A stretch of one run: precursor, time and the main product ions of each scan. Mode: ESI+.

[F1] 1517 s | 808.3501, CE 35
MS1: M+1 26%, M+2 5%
614.289: 0.55
645.049: 0.12
646.220: 0.67
653.237: 0.08
757.489: 0.09
758.281: 0.36
776.198: 1.00
780.327: 0.29
790.204: 0.51
791.363: 0.10

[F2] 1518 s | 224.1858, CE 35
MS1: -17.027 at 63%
161.056: 0.04
178.140: 0.02
183.005: 0.04
186.909: 0.03
189.120: 0.03
190.025: 0.03
196.021: 0.03
197.064: 0.07
207.096: 1.00
208.118: 0.06

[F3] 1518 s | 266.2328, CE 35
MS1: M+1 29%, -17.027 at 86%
166.045: 0.13
167.148: 0.09
173.959: 0.08
201.994: 0.52
218.124: 0.05
222.937: 0.06
238.011: 1.00
239.122: 0.05
257.124: 0.52
257.765: 0.36

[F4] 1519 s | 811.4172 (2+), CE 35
666.489: 0.11
680.247: 0.37
680.974: 0.12
723.090: 0.11
736.915: 1.00
788.350: 0.13
789.009: 0.06
793.690: 0.07
1165.503: 0.15
1222.525: 0.07

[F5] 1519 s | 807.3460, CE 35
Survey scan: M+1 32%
612.590: 0.04
613.220: 0.34
645.220: 0.53
652.263: 0.11
666.288: 0.09
684.093: 0.07
731.369: 0.06
757.152: 0.55
775.172: 1.00
789.119: 0.52

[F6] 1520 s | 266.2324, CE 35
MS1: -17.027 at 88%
166.059: 0.14
174.091: 0.05
188.239: 0.09
195.001: 0.06
202.093: 0.59
222.986: 0.05
224.927: 0.04
237.977: 1.00
248.314: 0.11
249.241: 0.05

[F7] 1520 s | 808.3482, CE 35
614.140: 0.28
645.169: 0.12
646.190: 0.27
662.283: 0.09
680.439: 0.09
757.167: 0.12
758.151: 0.38
776.228: 1.00
780.445: 0.19
790.300: 0.74

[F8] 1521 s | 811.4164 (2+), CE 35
666.247: 0.12
679.992: 0.21
680.603: 0.38
722.942: 0.14
736.321: 0.17
736.988: 1.00
788.307: 0.16
793.767: 0.09
1164.469: 0.08
1165.478: 0.18

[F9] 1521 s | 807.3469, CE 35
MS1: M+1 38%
612.656: 0.08
613.343: 0.40
634.071: 0.10
645.127: 0.53
652.199: 0.07
739.162: 0.11
757.284: 0.65
771.214: 0.10
775.251: 1.00
789.159: 0.60

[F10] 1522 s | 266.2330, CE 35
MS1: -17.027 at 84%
166.128: 0.08
173.951: 0.07
188.232: 0.10
201.943: 0.59
224.017: 0.05
235.851: 0.06
238.002: 1.00
248.187: 0.11
249.140: 0.24
257.292: 0.56

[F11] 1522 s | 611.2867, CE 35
195.069: 0.14
367.323: 0.10
397.201: 0.37
398.217: 0.59
399.227: 0.89
438.182: 0.11
448.414: 0.19
449.277: 0.57
450.251: 1.00
579.268: 0.35

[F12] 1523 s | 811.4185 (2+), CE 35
666.174: 0.12
680.330: 0.71
722.770: 0.14
736.773: 1.00
737.564: 0.37
788.476: 0.22
794.169: 0.09
1164.455: 0.10
1165.474: 0.22
1222.516: 0.09

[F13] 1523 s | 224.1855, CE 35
153.933: 0.03
160.953: 0.03
178.151: 0.06
182.989: 0.10
196.896: 0.03
198.987: 0.02
207.009: 1.00
207.961: 0.21

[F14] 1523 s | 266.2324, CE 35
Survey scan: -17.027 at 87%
166.110: 0.11
167.124: 0.07
173.955: 0.08
195.012: 0.05
202.140: 0.44
237.974: 1.00
238.912: 0.04
248.161: 0.04
257.119: 0.15
257.899: 0.11

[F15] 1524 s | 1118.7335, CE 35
594.466: 0.33
617.436: 0.61
714.278: 0.37
776.122: 1.00
937.160: 0.71
956.068: 0.53
1017.066: 0.48
1074.163: 0.45
1086.253: 0.64
1100.229: 0.40

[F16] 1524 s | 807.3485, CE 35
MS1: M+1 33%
613.293: 0.18
634.037: 0.08
645.213: 0.53
652.082: 0.09
684.044: 0.11
717.200: 0.09
757.221: 0.48
771.274: 0.12
775.158: 1.00
789.158: 0.66

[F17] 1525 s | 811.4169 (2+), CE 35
666.493: 0.14
679.814: 0.10
680.445: 0.56
722.862: 0.15
736.802: 1.00
737.461: 0.35
788.528: 0.22
793.603: 0.10
1165.490: 0.18
1222.519: 0.10

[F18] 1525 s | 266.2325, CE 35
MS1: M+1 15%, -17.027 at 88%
119.067: 0.04
138.139: 0.03
166.013: 0.06
167.063: 0.06
174.074: 0.04
195.169: 0.06
202.036: 0.64
223.137: 0.03
238.003: 1.00
248.127: 0.06

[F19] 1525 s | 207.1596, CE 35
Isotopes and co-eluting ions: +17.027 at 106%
89.052: 0.21
133.165: 0.53
145.162: 0.29
151.074: 1.00
189.124: 0.03

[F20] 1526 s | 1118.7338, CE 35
644.300: 0.28
755.172: 0.25
874.535: 0.17
970.846: 0.23
1073.296: 0.65
1074.332: 0.25
1086.227: 1.00
1099.958: 0.29

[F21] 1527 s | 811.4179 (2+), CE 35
666.418: 0.11
679.974: 0.16
680.636: 0.36
722.869: 0.09
736.948: 1.00
788.539: 0.22
793.714: 0.09
1164.431: 0.06
1165.520: 0.16
1222.527: 0.07

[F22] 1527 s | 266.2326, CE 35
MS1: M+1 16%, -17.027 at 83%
166.091: 0.17
167.171: 0.06
174.115: 0.06
175.211: 0.06
201.927: 0.54
238.015: 1.00
248.116: 0.10
249.094: 0.09
257.158: 0.07
257.854: 0.08

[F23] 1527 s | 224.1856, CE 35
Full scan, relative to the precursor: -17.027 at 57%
183.015: 0.13
189.008: 0.03
193.115: 0.03
195.867: 0.02
206.176: 0.08
207.103: 1.00
208.072: 0.24

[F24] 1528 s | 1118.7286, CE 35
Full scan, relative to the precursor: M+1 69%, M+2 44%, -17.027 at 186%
470.199: 0.43
559.472: 0.27
640.409: 0.28
703.193: 0.18
828.642: 0.18
860.224: 0.17
956.263: 1.00
999.977: 0.65
1086.231: 0.23
1100.382: 0.46

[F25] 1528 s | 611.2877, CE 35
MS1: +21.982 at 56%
195.064: 0.13
366.316: 0.14
367.281: 0.12
397.215: 0.36
398.229: 0.60
399.259: 0.88
448.164: 0.20
449.249: 0.69
450.226: 1.00
579.274: 0.38

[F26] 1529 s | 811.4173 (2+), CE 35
666.385: 0.19
680.214: 0.37
681.020: 0.14
722.992: 0.13
736.462: 0.21
737.101: 1.00
788.481: 0.22
793.737: 0.10
1066.451: 0.08
1165.501: 0.16

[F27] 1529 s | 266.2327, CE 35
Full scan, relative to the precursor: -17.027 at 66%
166.140: 0.09
174.000: 0.08
182.072: 0.07
202.101: 0.45
222.116: 0.04
238.000: 1.00
248.093: 0.05
249.161: 0.13
257.232: 0.05
257.941: 0.05

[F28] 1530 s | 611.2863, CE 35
195.089: 0.13
397.206: 0.36
398.181: 0.57
399.173: 0.77
437.262: 0.12
438.225: 0.11
448.303: 0.19
449.232: 0.57
450.209: 1.00
579.246: 0.35

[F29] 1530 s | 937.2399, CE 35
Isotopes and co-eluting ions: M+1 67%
509.035: 0.28
593.196: 0.54
611.078: 0.40
628.700: 0.37
629.335: 0.65
647.054: 1.00
665.022: 0.92
882.846: 0.25
901.038: 0.22
918.656: 0.25

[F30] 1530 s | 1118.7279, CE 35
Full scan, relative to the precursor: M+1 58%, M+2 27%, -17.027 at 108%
384.281: 0.60
743.022: 1.00
802.052: 0.33
938.502: 0.50
956.296: 0.81
1055.433: 0.35
1086.015: 0.52
1100.442: 0.96

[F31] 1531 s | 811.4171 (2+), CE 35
666.241: 0.13
679.828: 0.09
680.470: 0.50
722.991: 0.14
736.448: 0.28
737.065: 1.00
788.398: 0.21
1164.467: 0.09
1165.497: 0.20
1222.527: 0.09

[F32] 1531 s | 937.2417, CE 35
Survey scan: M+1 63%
273.257: 0.15
447.072: 0.15
491.161: 0.39
509.264: 0.16
593.095: 0.34
611.061: 0.95
628.971: 0.78
647.129: 0.81
664.966: 1.00
900.806: 0.33

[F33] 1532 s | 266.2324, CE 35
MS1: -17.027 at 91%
165.985: 0.14
167.070: 0.08
174.013: 0.09
195.022: 0.05
202.068: 0.62
222.980: 0.05
237.964: 1.00
239.082: 0.06
248.278: 0.04
257.831: 0.06

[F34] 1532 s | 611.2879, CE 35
195.052: 0.14
367.276: 0.14
397.223: 0.34
398.259: 0.67
399.298: 0.82
437.267: 0.11
448.254: 0.19
449.253: 0.66
450.296: 1.00
579.289: 0.44

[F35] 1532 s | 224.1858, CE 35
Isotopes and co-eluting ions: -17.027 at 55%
154.180: 0.02
183.014: 0.43
189.065: 0.02
195.892: 0.02
197.037: 0.04
206.257: 0.09
207.083: 1.00
207.993: 0.37
210.140: 0.02

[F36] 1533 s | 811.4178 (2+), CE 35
666.249: 0.12
680.260: 0.43
681.028: 0.16
723.010: 0.19
736.768: 1.00
737.459: 0.31
788.488: 0.27
1164.397: 0.07
1165.494: 0.22
1222.532: 0.07

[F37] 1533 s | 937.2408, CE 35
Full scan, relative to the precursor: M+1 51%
381.245: 0.23
491.124: 0.19
593.286: 0.34
611.009: 0.71
628.999: 0.61
647.161: 0.75
665.086: 1.00
883.144: 0.24
900.883: 0.21
918.617: 0.25

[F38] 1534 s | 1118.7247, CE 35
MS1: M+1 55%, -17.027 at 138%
467.442: 0.54
485.244: 0.32
770.120: 0.19
900.539: 0.29
906.588: 0.28
937.966: 0.45
956.677: 0.84
991.493: 0.60
1086.259: 1.00
1089.474: 0.16

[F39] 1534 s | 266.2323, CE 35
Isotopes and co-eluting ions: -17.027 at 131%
166.101: 0.08
167.072: 0.08
174.142: 0.07
202.080: 0.51
223.036: 0.04
230.824: 0.03
238.003: 1.00
239.076: 0.03
248.129: 0.08
249.225: 0.34

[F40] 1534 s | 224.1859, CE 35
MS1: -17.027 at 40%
161.034: 0.04
178.098: 0.11
182.991: 0.05
188.010: 0.03
189.064: 0.03
193.186: 0.04
195.949: 0.04
196.976: 0.08
207.108: 1.00
208.152: 0.13

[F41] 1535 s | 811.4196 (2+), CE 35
666.135: 0.13
680.252: 0.57
680.944: 0.17
722.981: 0.17
728.037: 0.08
736.790: 1.00
737.499: 0.40
788.638: 0.32
1164.565: 0.08
1165.481: 0.19

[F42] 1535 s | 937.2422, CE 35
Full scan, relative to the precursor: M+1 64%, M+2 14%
381.176: 0.14
473.154: 0.16
509.094: 0.30
592.987: 0.38
611.029: 0.69
628.965: 0.73
647.085: 0.54
664.972: 1.00
865.053: 0.16
900.932: 0.28

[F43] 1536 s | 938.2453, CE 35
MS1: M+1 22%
611.093: 0.37
612.060: 0.63
628.931: 0.82
630.160: 0.83
647.285: 0.38
648.018: 0.67
664.821: 1.00
666.011: 0.82
901.920: 0.41
906.280: 0.56

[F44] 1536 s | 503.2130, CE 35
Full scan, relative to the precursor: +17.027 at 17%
177.150: 0.03
181.146: 0.08
191.097: 0.06
219.191: 0.05
237.159: 1.00
255.040: 0.50
308.327: 0.03
449.149: 0.03
467.171: 0.05
485.171: 0.17

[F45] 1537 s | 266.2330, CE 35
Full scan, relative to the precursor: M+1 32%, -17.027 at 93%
138.067: 0.03
166.045: 0.13
167.099: 0.09
174.131: 0.05
195.151: 0.04
201.952: 0.50
220.921: 0.03
238.040: 1.00
239.048: 0.07
248.212: 0.04

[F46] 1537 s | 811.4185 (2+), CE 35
666.224: 0.15
680.269: 0.53
681.063: 0.15
722.781: 0.11
736.785: 1.00
737.488: 0.33
788.551: 0.18
793.648: 0.11
1164.505: 0.08
1165.474: 0.19

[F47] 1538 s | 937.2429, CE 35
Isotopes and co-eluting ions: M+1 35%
491.014: 0.14
509.060: 0.14
593.188: 0.30
611.026: 0.67
629.042: 0.60
647.062: 0.65
664.965: 1.00
882.978: 0.19
900.948: 0.30
918.506: 0.21

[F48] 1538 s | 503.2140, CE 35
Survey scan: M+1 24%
173.175: 0.02
181.163: 0.06
191.159: 0.08
219.179: 0.04
237.190: 1.00
255.155: 0.50
329.346: 0.05
338.416: 0.09
467.337: 0.05
485.180: 0.14

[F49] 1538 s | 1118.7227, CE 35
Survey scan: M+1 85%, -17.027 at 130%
632.327: 0.37
793.461: 0.43
794.682: 0.39
924.908: 0.63
946.923: 0.40
955.437: 1.00
1004.512: 0.35
1055.396: 0.61
1082.588: 0.38
1086.379: 0.66

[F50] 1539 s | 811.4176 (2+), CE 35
666.177: 0.15
680.236: 0.52
680.973: 0.14
722.760: 0.11
723.501: 0.07
736.779: 1.00
737.464: 0.30
788.530: 0.20
1066.395: 0.09
1165.527: 0.20

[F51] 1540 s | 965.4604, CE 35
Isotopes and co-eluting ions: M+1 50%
441.996: 0.23
593.690: 0.43
742.937: 0.21
753.342: 0.33
785.486: 0.27
806.809: 0.21
847.382: 0.29
903.361: 0.22
929.203: 0.32
947.266: 1.00

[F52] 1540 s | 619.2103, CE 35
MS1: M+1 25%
179.083: 0.06
233.287: 0.07
295.071: 0.13
308.093: 1.00
309.180: 0.36
430.058: 0.08
558.771: 0.05
575.333: 0.07
600.497: 0.10
601.199: 0.17

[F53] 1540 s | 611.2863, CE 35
195.058: 0.15
196.170: 0.11
397.221: 0.31
398.331: 0.72
399.365: 0.74
438.289: 0.12
448.241: 0.16
449.250: 0.59
450.256: 1.00
579.195: 0.49

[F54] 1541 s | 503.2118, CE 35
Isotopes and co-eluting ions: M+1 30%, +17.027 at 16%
237.275: 1.00
242.222: 0.14
242.869: 0.09
255.085: 0.50
272.317: 0.12
308.303: 0.25
338.079: 0.16
338.681: 0.15
436.720: 0.17
485.091: 0.25

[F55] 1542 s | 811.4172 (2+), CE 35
666.489: 0.15
680.246: 0.66
681.004: 0.12
722.951: 0.14
736.777: 1.00
737.489: 0.36
788.594: 0.28
793.543: 0.11
1165.522: 0.21
1222.535: 0.12

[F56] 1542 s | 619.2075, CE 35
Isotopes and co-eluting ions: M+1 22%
293.057: 0.10
308.347: 1.00
309.233: 0.50
312.118: 0.09
377.981: 0.12
407.194: 0.11
457.308: 0.09
574.810: 0.10
587.142: 0.20
601.260: 0.29

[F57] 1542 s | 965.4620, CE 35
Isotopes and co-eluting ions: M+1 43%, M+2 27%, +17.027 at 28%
409.473: 0.37
493.096: 0.40
546.322: 0.37
678.618: 0.44
766.421: 0.31
814.214: 0.65
818.789: 0.55
883.551: 0.60
886.566: 0.54
947.190: 1.00

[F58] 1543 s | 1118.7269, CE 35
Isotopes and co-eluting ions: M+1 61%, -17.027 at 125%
578.681: 0.30
585.743: 0.27
604.642: 0.28
852.604: 0.23
880.519: 0.29
956.215: 0.40
1002.772: 0.24
1004.519: 0.34
1083.689: 0.32
1100.371: 1.00

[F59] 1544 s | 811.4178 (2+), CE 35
666.309: 0.17
679.834: 0.07
680.485: 0.49
722.770: 0.13
736.476: 0.24
737.171: 1.00
788.435: 0.22
793.617: 0.09
1165.499: 0.16
1222.548: 0.07

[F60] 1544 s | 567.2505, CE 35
284.127: 1.00
375.198: 0.02
431.182: 0.03
447.005: 0.03
451.104: 0.02
468.545: 0.03
479.169: 0.02
486.088: 0.03
549.183: 0.11

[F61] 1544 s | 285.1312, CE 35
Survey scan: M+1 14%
147.056: 1.00
148.041: 0.94

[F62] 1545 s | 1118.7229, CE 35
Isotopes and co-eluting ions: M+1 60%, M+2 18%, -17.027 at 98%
325.263: 0.39
525.122: 0.58
664.130: 0.33
793.697: 0.22
824.046: 0.21
956.290: 0.92
1082.501: 0.96
1086.460: 0.20
1090.880: 0.67
1100.181: 1.00

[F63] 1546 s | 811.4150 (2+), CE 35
666.217: 0.15
680.409: 0.64
723.069: 0.17
728.214: 0.08
736.824: 1.00
737.562: 0.27
788.465: 0.19
1164.440: 0.09
1165.528: 0.21
1222.563: 0.09

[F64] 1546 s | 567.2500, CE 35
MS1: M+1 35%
284.204: 1.00
396.048: 0.03
508.238: 0.02
549.263: 0.05
553.972: 0.02

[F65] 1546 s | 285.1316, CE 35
147.083: 1.00
148.060: 0.95

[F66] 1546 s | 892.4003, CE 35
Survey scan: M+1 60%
450.248: 0.25
568.113: 0.22
606.398: 0.25
632.337: 0.19
662.095: 0.19
730.335: 0.61
761.632: 0.38
802.403: 0.22
848.246: 0.21
874.461: 1.00

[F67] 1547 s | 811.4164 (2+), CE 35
666.151: 0.10
680.210: 0.48
681.000: 0.14
722.792: 0.12
736.354: 0.12
737.021: 1.00
788.364: 0.17
793.518: 0.09
1164.484: 0.08
1165.504: 0.18

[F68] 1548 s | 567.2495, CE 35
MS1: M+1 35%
284.128: 1.00
375.169: 0.02
476.763: 0.02
502.460: 0.02
549.910: 0.02

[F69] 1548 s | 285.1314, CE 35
147.073: 1.00
148.089: 0.91

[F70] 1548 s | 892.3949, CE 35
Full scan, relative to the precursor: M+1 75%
611.377: 0.26
612.393: 0.52
614.396: 0.32
643.726: 0.21
730.486: 0.50
761.136: 1.00
793.471: 0.21
848.551: 0.33
856.710: 0.44
873.977: 0.63

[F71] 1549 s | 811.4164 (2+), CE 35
666.534: 0.13
680.387: 0.47
722.784: 0.08
736.964: 1.00
738.009: 0.07
788.315: 0.12
788.959: 0.08
1164.696: 0.10
1165.517: 0.15
1222.539: 0.08

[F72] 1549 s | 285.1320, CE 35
147.084: 1.00
148.058: 0.78

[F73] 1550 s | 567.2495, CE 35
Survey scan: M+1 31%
284.131: 1.00
319.167: 0.08
396.190: 0.03
403.774: 0.04
451.731: 0.04
485.911: 0.09
527.726: 0.03
533.377: 0.09
549.153: 0.15
553.908: 0.04

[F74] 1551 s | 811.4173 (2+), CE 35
666.584: 0.09
680.367: 0.48
723.015: 0.16
736.922: 1.00
788.331: 0.16
788.984: 0.06
793.712: 0.07
1164.512: 0.08
1165.571: 0.17
1222.573: 0.07

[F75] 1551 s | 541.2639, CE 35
404.882: 0.09
456.173: 0.11
482.020: 0.16
483.568: 0.08
491.334: 1.00
497.755: 0.18
509.742: 0.77
524.951: 0.12
525.603: 0.51
533.451: 0.05

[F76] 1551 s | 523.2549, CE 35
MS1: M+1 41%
173.138: 0.07
201.135: 0.06
257.249: 0.18
275.247: 1.00
343.266: 0.05
443.029: 0.05
461.180: 0.05
487.167: 0.12
504.465: 0.09
505.211: 0.21

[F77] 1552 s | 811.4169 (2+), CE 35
666.218: 0.16
680.272: 0.52
681.099: 0.14
722.968: 0.17
736.764: 1.00
737.504: 0.42
788.559: 0.32
1164.439: 0.08
1165.534: 0.24
1222.580: 0.09

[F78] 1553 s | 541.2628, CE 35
406.990: 0.05
453.708: 0.08
456.202: 0.12
474.728: 0.10
482.089: 0.14
483.721: 0.07
491.366: 1.00
497.965: 0.34
509.680: 0.79
525.634: 0.43

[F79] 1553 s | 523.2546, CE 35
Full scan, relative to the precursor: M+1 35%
173.129: 0.05
215.067: 0.07
239.255: 0.05
257.210: 0.13
275.172: 1.00
383.192: 0.07
443.337: 0.05
469.202: 0.05
487.252: 0.09
505.149: 0.27

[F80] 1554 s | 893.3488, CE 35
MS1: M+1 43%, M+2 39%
490.019: 0.07
522.222: 0.06
613.173: 1.00
645.151: 1.00
738.271: 0.06
770.235: 0.09
825.133: 0.16
843.163: 0.06
861.180: 0.90
875.208: 0.08

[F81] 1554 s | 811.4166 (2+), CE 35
680.251: 0.42
681.012: 0.16
722.844: 0.11
736.963: 1.00
788.482: 0.17
793.551: 0.10
1066.523: 0.07
1164.469: 0.07
1165.582: 0.17
1222.583: 0.07

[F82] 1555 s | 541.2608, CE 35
456.268: 0.11
474.850: 0.07
482.171: 0.07
491.381: 1.00
498.003: 0.25
509.730: 0.71
519.728: 0.11
525.042: 0.07
525.702: 0.30
533.407: 0.09

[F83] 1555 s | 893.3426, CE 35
490.182: 0.05
522.061: 0.08
613.195: 0.96
644.597: 0.11
645.228: 1.00
738.131: 0.06
770.112: 0.08
825.124: 0.14
843.076: 0.08
861.056: 0.84

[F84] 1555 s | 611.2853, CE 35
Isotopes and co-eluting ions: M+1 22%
195.014: 0.14
370.281: 0.12
397.233: 0.35
398.256: 0.64
399.313: 0.92
438.148: 0.14
448.229: 0.18
449.255: 0.68
450.221: 1.00
579.343: 0.41

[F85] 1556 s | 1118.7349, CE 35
804.119: 0.20
835.315: 0.30
937.543: 0.10
938.242: 0.33
956.367: 1.00
971.380: 0.22
1000.125: 0.35
1013.667: 0.46
1073.817: 0.56

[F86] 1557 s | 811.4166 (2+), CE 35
666.224: 0.12
680.371: 0.42
723.047: 0.11
736.944: 1.00
788.314: 0.13
793.576: 0.07
1066.472: 0.05
1164.491: 0.05
1165.542: 0.15
1222.568: 0.06

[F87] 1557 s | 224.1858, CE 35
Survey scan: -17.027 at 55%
178.143: 0.18
181.936: 0.04
183.002: 0.39
187.165: 0.03
196.227: 0.12
197.021: 0.11
206.000: 0.08
207.096: 1.00
208.053: 0.40
210.148: 0.08

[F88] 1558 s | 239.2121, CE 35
81.001: 0.13
129.111: 0.15
133.120: 0.49
168.219: 0.30
171.113: 0.17
198.112: 0.49
203.211: 0.17
204.035: 0.17
211.138: 0.50
221.185: 1.00

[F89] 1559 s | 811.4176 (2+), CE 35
666.179: 0.15
680.255: 0.51
680.958: 0.18
722.978: 0.23
736.752: 1.00
737.375: 0.28
788.500: 0.25
793.550: 0.11
1165.535: 0.20
1222.466: 0.09

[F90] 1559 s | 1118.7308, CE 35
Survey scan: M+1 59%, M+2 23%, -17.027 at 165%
391.416: 0.12
522.818: 0.18
613.696: 0.62
776.437: 0.25
794.018: 0.29
920.313: 0.50
956.186: 1.00
1055.682: 0.18
1074.529: 0.12
1100.348: 0.50

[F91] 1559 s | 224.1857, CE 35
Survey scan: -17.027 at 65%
165.108: 0.03
178.181: 0.11
180.006: 0.04
183.015: 0.33
188.923: 0.06
192.929: 0.05
197.097: 0.09
207.073: 1.00
208.099: 0.41
209.978: 0.05

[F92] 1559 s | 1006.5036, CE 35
416.392: 0.12
704.665: 0.17
721.275: 0.13
755.164: 0.15
788.214: 0.15
826.491: 0.16
844.284: 1.00
953.680: 0.21
970.502: 0.18
987.796: 0.15

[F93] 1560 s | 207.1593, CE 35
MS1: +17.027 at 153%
89.028: 0.23
133.127: 0.52
145.185: 0.30
151.053: 1.00
175.104: 0.04
189.104: 0.06
191.104: 0.02

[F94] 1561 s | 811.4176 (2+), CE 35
666.269: 0.11
680.192: 0.58
680.953: 0.20
722.802: 0.15
736.773: 1.00
737.485: 0.34
788.495: 0.24
1164.530: 0.09
1165.500: 0.20
1222.646: 0.10

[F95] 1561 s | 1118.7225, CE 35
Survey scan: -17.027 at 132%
506.310: 0.08
765.477: 0.12
793.183: 0.34
858.463: 0.28
924.265: 0.12
956.416: 1.00
989.135: 0.13
1056.194: 0.49
1064.860: 0.58
1082.357: 0.07

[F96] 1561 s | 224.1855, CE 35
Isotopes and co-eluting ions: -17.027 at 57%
153.975: 0.06
159.008: 0.04
178.101: 0.13
183.030: 0.30
189.011: 0.06
197.036: 0.06
199.029: 0.03
206.066: 0.08
207.116: 1.00
208.110: 0.39

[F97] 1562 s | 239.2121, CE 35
131.143: 0.12
133.101: 0.66
157.029: 0.13
193.145: 0.21
195.089: 0.20
198.031: 0.21
203.125: 0.25
208.175: 0.23
211.155: 0.18
221.130: 1.00

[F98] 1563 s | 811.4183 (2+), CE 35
666.589: 0.09
680.371: 0.58
722.984: 0.15
736.438: 0.19
737.042: 1.00
788.525: 0.17
793.630: 0.10
1164.553: 0.08
1165.540: 0.14
1222.368: 0.07

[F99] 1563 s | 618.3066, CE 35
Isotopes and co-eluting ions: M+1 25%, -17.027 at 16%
274.179: 0.05
285.249: 0.05
299.227: 0.07
368.245: 0.03
386.268: 0.08
453.351: 0.26
471.211: 1.00
489.232: 0.25
600.289: 0.06

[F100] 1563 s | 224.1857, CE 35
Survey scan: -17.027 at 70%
154.014: 0.05
178.204: 0.14
182.941: 0.23
188.102: 0.04
196.138: 0.06
197.048: 0.10
201.021: 0.03
207.115: 1.00
208.199: 0.44
210.142: 0.04

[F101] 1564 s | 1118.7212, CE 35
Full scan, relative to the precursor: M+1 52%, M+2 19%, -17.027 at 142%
573.411: 0.35
575.558: 0.38
719.600: 0.23
750.273: 0.64
917.358: 0.27
955.794: 1.00
956.523: 0.23
1070.390: 0.42
1086.897: 0.59
1100.505: 0.35

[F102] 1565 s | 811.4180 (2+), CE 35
666.508: 0.11
680.240: 0.40
681.000: 0.13
722.745: 0.10
736.925: 1.00
788.312: 0.10
788.997: 0.07
793.568: 0.10
1165.526: 0.18
1222.467: 0.07

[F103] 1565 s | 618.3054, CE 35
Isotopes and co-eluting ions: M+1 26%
274.180: 0.03
285.169: 0.05
299.147: 0.07
368.282: 0.04
386.264: 0.06
453.261: 0.27
471.241: 1.00
489.229: 0.24
543.256: 0.03
600.176: 0.05

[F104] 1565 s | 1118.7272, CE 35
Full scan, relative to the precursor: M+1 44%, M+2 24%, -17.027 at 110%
537.804: 0.72
600.657: 0.49
614.486: 0.64
776.555: 0.53
794.646: 1.00
835.458: 0.57
956.239: 0.85
989.372: 0.51
1064.224: 0.53
1101.969: 0.52

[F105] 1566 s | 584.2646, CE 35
428.996: 0.02
455.115: 0.02
503.328: 0.05
540.318: 0.03
566.184: 1.00
574.969: 0.03

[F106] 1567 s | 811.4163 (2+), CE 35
666.619: 0.13
679.907: 0.17
680.549: 0.51
722.865: 0.15
736.788: 1.00
737.476: 0.33
788.423: 0.18
793.583: 0.11
1164.636: 0.11
1165.552: 0.18

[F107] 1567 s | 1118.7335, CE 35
581.278: 0.31
767.590: 0.38
776.146: 0.36
794.336: 0.60
828.356: 0.53
948.680: 0.46
956.361: 1.00
1057.568: 0.38
1068.525: 0.47
1100.255: 0.49

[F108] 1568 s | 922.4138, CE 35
488.245: 0.18
598.102: 0.57
668.291: 0.18
679.045: 0.20
760.365: 1.00
763.408: 0.63
789.877: 0.33
843.419: 0.17
904.351: 0.88
905.665: 0.30

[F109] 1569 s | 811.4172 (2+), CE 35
666.221: 0.14
680.311: 0.41
681.033: 0.12
722.944: 0.15
736.354: 0.10
737.086: 1.00
788.507: 0.20
793.767: 0.08
1066.450: 0.08
1165.533: 0.18

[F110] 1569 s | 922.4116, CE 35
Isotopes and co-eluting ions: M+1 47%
366.988: 0.38
580.413: 0.58
598.321: 0.59
639.938: 0.43
728.438: 0.36
760.291: 0.87
790.135: 0.74
852.536: 0.35
904.023: 1.00
904.640: 0.34

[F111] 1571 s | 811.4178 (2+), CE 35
666.525: 0.08
680.420: 0.50
722.808: 0.10
723.532: 0.06
736.923: 1.00
788.316: 0.14
793.692: 0.10
1066.414: 0.08
1165.496: 0.16
1166.494: 0.06

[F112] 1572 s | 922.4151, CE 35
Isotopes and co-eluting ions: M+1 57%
379.687: 0.34
480.284: 0.22
580.408: 0.28
598.335: 0.23
759.914: 0.22
778.410: 0.19
789.985: 0.49
825.114: 0.22
882.224: 0.19
904.483: 1.00

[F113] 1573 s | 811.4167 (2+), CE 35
666.478: 0.19
680.207: 0.53
681.001: 0.15
722.822: 0.14
736.765: 1.00
737.562: 0.33
788.526: 0.24
793.591: 0.12
1165.527: 0.19
1222.498: 0.11

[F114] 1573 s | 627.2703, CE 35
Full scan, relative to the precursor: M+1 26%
195.249: 0.05
314.196: 1.00
382.276: 0.05
390.282: 0.05
413.348: 0.07
414.167: 0.05
415.312: 0.12
463.734: 0.04
595.079: 0.05
609.100: 0.59

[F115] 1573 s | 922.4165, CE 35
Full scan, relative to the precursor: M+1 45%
465.522: 0.23
597.743: 0.32
612.181: 0.23
656.354: 0.25
678.966: 0.19
716.303: 0.21
760.309: 0.55
790.101: 0.28
847.922: 0.48
904.156: 1.00

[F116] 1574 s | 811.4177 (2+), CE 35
666.241: 0.13
680.192: 0.50
680.980: 0.20
722.993: 0.20
736.782: 1.00
737.575: 0.32
788.751: 0.18
1066.557: 0.09
1165.566: 0.21
1222.515: 0.09

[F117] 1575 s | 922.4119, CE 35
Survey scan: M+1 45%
259.326: 0.42
729.411: 0.38
760.120: 1.00
782.511: 0.44
790.138: 1.00
825.808: 0.37
843.717: 0.51
848.094: 0.47
877.215: 0.66
897.309: 0.41

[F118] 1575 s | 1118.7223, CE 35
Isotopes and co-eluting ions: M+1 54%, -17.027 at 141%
793.124: 0.47
794.786: 0.90
822.041: 1.00
838.709: 0.67
938.516: 0.38
956.085: 0.50
958.014: 0.44
989.538: 0.56
1008.680: 0.46
1100.284: 0.47

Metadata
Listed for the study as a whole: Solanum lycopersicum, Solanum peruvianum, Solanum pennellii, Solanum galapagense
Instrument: LTQ-FT (Thermo Fisher Scientific)
This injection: organism: Solanum pimpinellifolium; tissue: fruit; cultivar: LA1589
Data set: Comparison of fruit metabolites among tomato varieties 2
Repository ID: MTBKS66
